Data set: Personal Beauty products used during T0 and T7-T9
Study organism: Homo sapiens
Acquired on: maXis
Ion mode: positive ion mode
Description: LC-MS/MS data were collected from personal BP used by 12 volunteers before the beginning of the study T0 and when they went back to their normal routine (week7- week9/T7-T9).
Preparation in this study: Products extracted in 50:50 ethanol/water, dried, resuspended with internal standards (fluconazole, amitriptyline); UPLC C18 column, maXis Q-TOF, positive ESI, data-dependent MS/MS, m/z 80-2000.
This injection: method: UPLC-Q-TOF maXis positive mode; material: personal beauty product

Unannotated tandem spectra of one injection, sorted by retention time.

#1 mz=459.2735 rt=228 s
124.0802 [10] 133.0840 [9] 165.9919 [10] 170.1567 [11] 196.0981 [19] 210.1524 [12] 214.1134 [9] 226.1114 [44] 242.2591 [9] 244.1227 [68] 247.1132 [9] 250.1340 [11] 262.1324 [30] 272.1181 [18] 290.1266 [100] 290.1601 [9] 293.3043 [9] 367.6819 [10] 395.2503 [13] 413.2686 [64] 431.2940 [9] 459.2747 [26]

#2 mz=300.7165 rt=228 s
111.0758 [11] 170.1562 [47] 188.1644 [16] 196.0988 [33] 200.0855 [12] 207.1321 [25] 207.2660 [13] 214.1131 [18] 215.1133 [11] 216.1428 [97] 217.1434 [12] 225.1441 [13] 226.1095 [18] 232.1240 [12] 244.0601 [11] 244.1225 [37] 245.1234 [14] 262.1328 [42] 263.1374 [12] 268.1462 [13] 276.1283 [12] 300.7168 [100]

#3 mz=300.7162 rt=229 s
105.0339 [77] 115.9256 [46] 129.9589 [40] 170.1541 [48] 175.1115 [44] 188.1655 [51] 196.1184 [42] 198.1869 [39] 199.0800 [54] 207.1687 [57] 216.1397 [100] 216.1701 [89] 218.1346 [59] 245.1234 [50] 250.9436 [36] 256.0521 [45] 263.1241 [31] 277.1433 [81] 281.2356 [46] 297.1126 [37] 298.1141 [37] 300.7200 [91]

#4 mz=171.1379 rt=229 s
128.1094 [40] 128.9681 [50] 131.9997 [15] 141.9681 [54] 150.0135 [54] 171.1407 [100]

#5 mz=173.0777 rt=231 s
117.0005 [35] 122.1413 [14] 148.9787 [29] 149.9485 [26] 150.0129 [27] 150.0653 [21] 151.9366 [23] 155.9943 [7] 173.0795 [100]

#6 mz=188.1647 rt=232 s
89.9542 [19] 115.0839 [11] 115.9599 [17] 123.1144 [20] 127.1124 [42] 127.9947 [13] 137.9840 [15] 164.1144 [19] 165.9535 [14] 166.0304 [22] 171.1423 [22] 173.0892 [20] 178.1288 [12] 181.1181 [15] 182.1362 [12] 183.0334 [6] 188.1664 [100]

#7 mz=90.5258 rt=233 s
79.0141 [33] 79.5190 [38] 88.0231 [100] 88.5275 [33]

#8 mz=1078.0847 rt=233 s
154.0882 [8] 157.0833 [100] 178.0623 [10] 252.1101 [12] 307.0529 [8] 461.1977 [7] 656.0300 [8] 680.1331 [10] 708.9732 [13] 726.0933 [16] 786.4033 [9] 820.8573 [9] 821.8145 [11] 824.6550 [7] 892.8483 [8] 914.9382 [7] 922.0596 [7] 932.8967 [8] 943.9920 [9] 969.1394 [9] 1011.1109 [9] 1030.8915 [12]

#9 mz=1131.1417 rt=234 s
210.1148 [16] 210.1463 [100] 459.1465 [10] 577.1476 [9] 626.9692 [10] 652.4198 [9] 660.7535 [9] 684.9528 [9] 732.9824 [8] 774.8891 [14] 842.0723 [13] 854.1083 [9] 866.7682 [13] 876.0226 [13] 896.8982 [14] 903.0110 [9] 923.6298 [9] 943.9951 [11] 964.9109 [11] 969.9751 [9] 1011.7938 [12] 1091.5601 [9]

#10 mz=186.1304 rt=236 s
75.0282 [18] 99.0617 [22] 102.0020 [33] 109.1026 [24] 125.9815 [22] 127.0932 [21] 139.0040 [25] 141.0907 [18] 143.9624 [20] 144.0006 [25] 145.1033 [22] 146.1124 [11] 163.0671 [10] 163.1163 [100] 164.1138 [28] 165.1120 [20] 167.1028 [17] 169.1236 [16] 181.1256 [23] 182.1335 [19] 186.1313 [21]

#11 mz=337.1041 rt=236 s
97.9925 [33] 115.0390 [29] 157.0499 [26] 203.0858 [40] 204.0985 [39] 206.0115 [31] 212.2121 [30] 223.0804 [43] 239.0271 [30] 249.0702 [35] 265.0755 [32] 277.1301 [23] 299.1241 [59] 303.3058 [28] 335.3313 [28] 337.1039 [100]

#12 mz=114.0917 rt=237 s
94.0421 [42] 114.0926 [100]

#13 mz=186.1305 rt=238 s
84.9647 [11] 99.0620 [15] 115.9920 [18] 117.9874 [5] 127.0944 [12] 128.0959 [10] 129.9181 [11] 133.9966 [23] 145.1044 [15] 146.0427 [16] 153.0461 [21] 158.9780 [10] 161.9444 [9] 161.9621 [17] 163.1161 [100] 164.1163 [14] 166.9666 [16] 171.1383 [14] 181.1263 [8] 182.1321 [30] 186.1330 [36]

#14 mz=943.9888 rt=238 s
125.0431 [18] 237.1070 [12] 299.1141 [15] 321.0988 [17] 324.9325 [18] 341.9454 [11] 346.9780 [12] 451.0210 [13] 459.0868 [13] 464.8980 [20] 482.0532 [12] 504.1015 [15] 587.8084 [11] 591.0566 [12] 635.8208 [12] 677.9677 [12] 682.4889 [12] 717.8406 [11] 765.8731 [14] 824.7064 [18] 922.0174 [11] 943.9927 [100]

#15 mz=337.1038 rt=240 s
107.0709 [19] 179.0346 [21] 182.1496 [5] 194.9004 [17] 223.8233 [2] 227.1727 [20] 249.9589 [29] 253.9760 [11] 269.0683 [22] 279.1658 [22] 295.8633 [7] 312.9191 [23] 313.0528 [19] 313.0844 [18] 331.1109 [8] 335.1748 [13] 337.1062 [100]

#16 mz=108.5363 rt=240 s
77.9947 [25] 98.5126 [100]

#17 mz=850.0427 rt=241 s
227.9285 [31] 259.9542 [38] 326.9460 [38] 329.9760 [41] 478.8853 [35] 501.9748 [51] 516.9252 [48] 533.2100 [41] 543.9658 [35] 675.9831 [45] 688.9858 [44] 701.0872 [56] 711.9195 [41] 798.0924 [43] 807.0583 [33] 807.9976 [100] 808.0969 [35] 808.1283 [47] 808.9990 [39] 810.1845 [41] 813.8553 [38] 850.0527 [67]

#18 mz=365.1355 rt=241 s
152.9502 [36] 155.1041 [49] 199.0941 [38] 219.0340 [32] 231.0968 [49] 255.8677 [38] 259.8420 [35] 276.9084 [26] 287.1709 [43] 301.0078 [30] 303.1742 [40] 307.1749 [45] 317.8830 [38] 320.9813 [43] 322.1327 [22] 330.1385 [36] 341.2326 [26] 347.3151 [28] 354.1842 [14] 365.1328 [100]

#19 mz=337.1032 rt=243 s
85.1003 [24] 151.1020 [21] 202.9044 [26] 209.9189 [22] 256.0457 [16] 268.0321 [26] 277.2160 [22] 285.7643 [27] 286.7599 [7] 289.1009 [17] 292.9059 [14] 321.2411 [26] 330.8395 [19] 331.9433 [9] 335.3239 [27] 337.1038 [100]

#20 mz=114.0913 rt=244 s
103.5114 [33] 114.0912 [100]

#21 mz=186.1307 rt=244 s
83.0297 [20] 89.0458 [20] 101.0405 [16] 107.0483 [15] 118.9698 [13] 123.0768 [20] 145.1052 [36] 154.0561 [15] 159.0356 [16] 162.0076 [29] 163.0087 [12] 163.1152 [100] 163.9426 [21] 163.9619 [10] 164.1182 [19] 167.1104 [17] 169.0925 [24] 177.8369 [8] 181.1270 [49] 186.1299 [51]

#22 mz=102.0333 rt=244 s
79.0200 [29] 88.0230 [100] 97.0310 [32] 100.0299 [22]

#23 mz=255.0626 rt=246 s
111.0485 [31] 129.8999 [43] 135.1173 [37] 142.9418 [93] 150.0604 [24] 165.1604 [38] 195.1030 [39] 211.1824 [4] 232.1617 [29] 234.1013 [34] 252.2679 [4] 255.0634 [100]

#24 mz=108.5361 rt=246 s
86.0068 [24] 87.0035 [22] 97.5148 [21] 98.5117 [100] 98.8346 [17] 106.5183 [21]

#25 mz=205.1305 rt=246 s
118.9459 [59] 124.0845 [73] 188.1234 [46] 205.1278 [100]

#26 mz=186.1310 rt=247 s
89.0402 [15] 93.0385 [16] 97.9905 [19] 99.0620 [15] 113.9669 [18] 117.9355 [12] 127.0954 [38] 128.0014 [12] 129.1736 [18] 133.1327 [12] 143.8122 [13] 143.9995 [25] 145.1044 [25] 163.0130 [12] 163.1164 [97] 163.9695 [12] 164.1136 [14] 172.1045 [18] 181.1249 [26] 182.1254 [15] 184.0972 [19] 186.1320 [100]

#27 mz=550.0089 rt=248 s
115.9556 [42] 247.9420 [38] 320.0345 [52] 321.9400 [40] 323.7975 [40] 323.9191 [51] 335.8484 [47] 337.1064 [38] 337.9391 [39] 387.2115 [43] 413.9171 [45] 427.0511 [44] 455.1637 [40] 481.9963 [45] 507.5083 [43] 519.0048 [40] 526.9918 [100] 527.0535 [46] 527.4826 [51] 532.5169 [40] 540.5013 [42] 547.3353 [42]

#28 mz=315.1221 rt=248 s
137.0002 [7] 137.1329 [9] 149.0607 [25] 160.9088 [7] 198.2142 [12] 210.1148 [5] 210.1869 [8] 210.7839 [10] 211.0582 [8] 211.9834 [6] 212.2011 [100] 212.8439 [8] 213.2014 [30] 215.1209 [6] 250.9435 [12] 251.0034 [5] 273.0711 [8] 313.2039 [8]

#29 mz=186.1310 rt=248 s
75.0247 [8] 84.9610 [26] 92.9579 [14] 93.0365 [11] 97.0442 [10] 117.9571 [8] 120.9774 [8] 125.0297 [9] 125.9881 [10] 127.0956 [30] 128.0689 [9] 143.9552 [9] 143.9958 [10] 145.1030 [28] 163.1145 [100] 164.1149 [28] 165.1205 [12] 170.9978 [10] 181.1279 [46] 182.0556 [15] 182.1278 [10] 186.1309 [70]

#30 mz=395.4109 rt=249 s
140.1409 [33] 141.1473 [28] 151.0336 [24] 192.9983 [24] 212.2015 [35] 225.1009 [25] 244.2122 [35] 245.2104 [28] 253.0705 [38] 257.1475 [31] 261.9805 [39] 282.2967 [32] 285.1765 [25] 287.1876 [29] 290.2141 [28] 294.2241 [32] 329.1747 [25] 332.2259 [35] 340.1573 [26] 345.0217 [24] 372.1207 [32] 395.4098 [100]
